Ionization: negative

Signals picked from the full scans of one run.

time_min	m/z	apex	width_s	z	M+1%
1.32	643.180	5.6e1	8	-	-
1.34	337.082	7.0e1	5	-	-
1.34	493.959	6.5e1	17	-	-
1.37	757.025	3.3e2	10	1	26
1.37	248.851	4.8e1	4	-	-
1.38	361.038	1.4e2	14	-	-
1.38	769.976	1.3e2	5	-	-
1.38	161.991	6.3e1	9	-	-
1.38	690.025	5.8e1	6	-	-
1.39	1130.035	7.6e1	4	-	-
1.39	248.855	4.2e1	10	-	-
1.40	739.052	9.5e1	11	1	37
1.40	437.988	9.7e1	5	-	-
1.40	758.023	7.4e1	8	-	-
1.41	259.018	7.9e1	8	-	-
1.41	816.010	5.0e1	4	-	-
1.42	1024.158	4.5e2	9	1	45
1.42	717.065	1.0e2	8	-	-
1.44	719.050	5.9e1	5	-	-
1.44	565.061	5.0e1	5	-	-
1.45	565.051	4.8e1	9	-	-
1.45	666.097	9.7e1	7	-	-
1.45	637.119	4.4e1	6	-	-
1.46	703.074	1.7e2	8	1	28
1.46	1027.149	7.1e1	7	-	-
1.47	272.092	1.6e2	6	-	-
1.47	665.119	1.2e2	7	-	-
1.47	457.970	7.6e1	7	-	-
1.47	344.035	6.8e1	8	-	-
1.47	362.033	6.0e1	9	-	-
1.47	128.036	5.8e1	7	-	-
1.47	1028.137	4.1e1	3	-	-
1.48	306.079	5.2e2	8	1	14
1.48	143.049	5.9e1	7	-	-
1.48	210.095	5.2e1	5	-	-
1.48	338.073	4.1e1	4	-	-
1.49	666.087	1.2e2	6	-	-
1.49	667.094	8.6e1	7	-	-
1.49	254.084	8.6e1	7	-	-
1.50	704.081	4.4e1	3	-	-
1.54	540.060	2.8e2	6	1	17
1.55	1021.159	1.2e2	4	1	42
1.57	759.031	4.6e1	3	-	-
1.60	758.022	7.2e1	7	-	-
1.60	345.918	4.9e1	7	-	-
1.62	116.021	4.6e1	4	-	-
1.62	742.027	4.4e1	4	-	-
1.62	772.994	6.0e1	2	-	-
1.63	456.954	1.2e2	21	-	-
1.63	357.854	5.7e1	4	-	-
1.64	195.036	4.1e1	6	-	-
1.66	358.003	3.1e3	23	-	-
1.66	248.853	7.4e1	6	-	-
1.66	743.030	4.9e1	8	-	-
1.66	740.063	4.6e1	13	-	-
1.66	719.059	4.1e1	5	-	-
1.67	227.028	5.4e1	9	-	-
1.67	759.021	5.2e1	10	-	-
1.67	637.104	4.6e1	7	-	-
1.67	742.040	6.2e1	7	-	-
1.67	740.050	6.1e1	9	-	-
1.67	868.955	4.9e1	7	1	39
1.67	195.038	4.5e1	4	-	-
1.67	607.922	4.1e1	4	-	-
1.67	290.988	3.9e1	11	-	-
1.68	360.022	1.4e3	13	-	-
1.68	755.025	1.0e3	13	1	26
1.68	361.044	1.9e2	13	-	-
1.68	116.019	9.4e1	9	-	-
1.68	758.028	9.1e1	9	-	-
1.68	362.036	8.4e1	12	-	-
1.68	691.020	4.3e1	8	-	-
1.68	180.000	4.1e1	10	-	-
1.69	359.029	1.6e3	26	-	-
1.69	437.990	2.3e2	8	1	17
1.69	690.023	1.7e2	10	1	33
1.69	770.978	1.5e2	5	-	-
1.69	867.951	4.5e1	4	-	-
1.70	769.981	5.6e2	10	1	26
1.70	358.600	3.8e2	5	-	-
1.70	358.479	3.2e2	6	-	-
1.70	1130.030	3.0e2	9	1	48
1.70	717.071	2.3e2	9	1	26
1.70	739.050	2.0e2	12	-	-
1.70	741.034	1.9e2	11	-	-
1.70	1129.024	1.5e2	7	-	-
1.70	1133.032	7.5e1	7	1	94
1.70	527.964	5.4e1	5	1	40
1.70	1114.071	4.3e1	6	-	-
1.71	259.016	1.9e2	11	-	-
1.71	161.989	1.3e2	10	-	-
1.71	248.849	9.0e1	3	-	-
1.72	456.956	8.7e1	4	-	-
1.73	428.963	5.0e1	4	-	-
1.80	128.036	4.0e1	6	-	-
1.83	330.124	9.7e1	4	-	-
1.84	611.157	7.2e1	4	-	-
1.87	763.219	1.6e2	3	1	33
1.89	611.150	8.3e2	4	1	26
1.89	665.072	7.2e1	4	1	45
1.90	513.149	1.7e2	6	1	26
1.90	664.064	8.1e1	5	-	-
1.90	649.110	4.7e1	3	-	-
1.93	326.116	4.2e1	3	-	-
1.95	1241.411	4.3e1	4	-	-
1.97	515.168	1.4e2	4	1	25
1.98	763.225	1.4e2	3	-	-
1.98	645.196	1.1e2	4	-	-
2.03	647.214	1.2e2	5	1	33
2.05	685.189	1.0e2	4	-	-
2.09	137.014	4.8e1	5	1	16
2.19	340.130	1.1e2	3	-	-
2.24	500.147	1.3e2	3	-	-
2.26	362.036	8.2e1	3	-	-
2.30	372.041	1.4e3	3	-	-
2.30	373.049	2.6e2	3	-	-
2.30	374.045	2.2e2	4	1	13
2.32	536.118	2.6e2	3	1	28
2.32	137.011	4.7e1	44	-	-
2.33	147.068	4.5e1	2	-	-
2.39	481.062	1.8e2	3	-	-
2.39	464.074	9.2e1	4	-	-
2.41	224.059	2.1e2	4	-	-
2.41	163.043	3.9e1	3	-	-
2.43	179.039	2.0e2	3	-	-
2.43	412.002	7.4e1	3	-	-
2.44	341.097	2.4e2	3	-	-
2.46	401.999	5.8e1	3	-	-
2.56	164.073	5.4e1	2	-	-
2.58	408.033	3.6e2	4	-	-
2.58	463.053	1.9e2	3	-	-
2.58	358.033	4.5e1	12	-	-
2.59	407.041	3.4e2	3	-	-
2.59	422.029	3.0e2	4	1	19
2.59	479.046	1.8e2	4	-	-
2.59	477.037	1.2e2	4	1	34
2.66	382.106	1.5e2	4	1	26
2.66	315.078	1.0e2	3	-	-
2.68	374.064	2.5e2	3	-	-
2.68	375.063	4.4e1	4	-	-
2.77	138.057	8.4e1	4	-	-
2.83	404.009	1.2e2	2	-	-
2.87	478.093	5.9e2	3	1	23
2.97	727.198	2.9e2	3	1	34
3.09	137.011	5.3e1	47	-	-
3.14	436.047	8.5e1	3	-	-
3.15	508.105	7.6e1	3	-	-
3.16	323.140	3.2e2	3	-	-
3.20	384.986	6.8e1	3	1	27
3.21	286.066	1.9e2	4	-	-
3.21	153.020	8.0e1	3	-	-
3.21	429.993	7.9e1	4	1	19
3.21	152.014	5.9e1	2	-	-
3.21	625.048	5.1e1	4	-	-
3.24	203.083	4.8e1	4	-	-
3.25	137.013	6.5e1	7	-	-
3.28	486.054	1.3e2	3	-	-
3.30	388.083	4.3e1	3	-	-
3.31	551.185	8.8e1	3	-	-
3.31	343.075	1.3e2	4	-	-
3.38	591.029	1.8e2	3	-	-
3.39	493.104	1.6e3	3	-	-
3.39	494.108	1.4e3	3	-	-
3.39	495.105	2.6e2	2	-	-
3.39	428.113	1.4e2	2	-	-
3.39	962.158	4.3e1	3	-	-
3.40	940.179	2.1e2	2	-	-
3.40	993.093	1.2e2	3	1	46
3.40	572.071	7.9e1	3	-	-
3.40	860.217	4.3e1	3	-	-
3.40	964.143	4.2e1	3	-	-
3.41	815.166	3.4e2	2	1	33
3.41	450.057	3.1e2	3	-	-
3.41	895.124	2.5e2	4	1	38
3.41	948.040	2.4e2	3	1	47
3.41	479.053	2.3e2	2	1	20
3.41	388.080	2.2e2	3	1	17
3.41	545.981	2.0e2	4	1	30
3.41	917.107	1.3e2	3	-	-
3.41	527.022	1.2e2	3	-	-
3.41	447.558	9.8e1	2	-	-
3.41	919.094	8.4e1	3	-	-
3.41	942.190	6.5e1	3	-	-
3.42	463.056	1.0e2	4	-	-
3.42	517.987	5.6e1	5	-	-
3.42	477.044	4.0e1	2	-	-
3.42	918.098	5.4e1	4	-	-
3.43	417.108	3.7e2	3	1	22
3.43	451.057	2.5e2	4	1	18
3.44	223.062	6.0e2	3	1	13
3.44	385.120	2.6e2	3	-	-
3.44	537.203	4.4e1	3	-	-
3.45	208.040	4.9e1	4	-	-
3.50	160.043	6.9e1	3	1	13
3.52	390.077	4.3e1	2	-	-
3.53	388.078	2.9e2	3	-	-
3.54	137.012	5.2e1	20	-	-
3.56	755.211	2.0e2	3	-	-
3.57	455.099	4.5e1	3	-	-
3.61	351.125	4.1e1	3	-	-
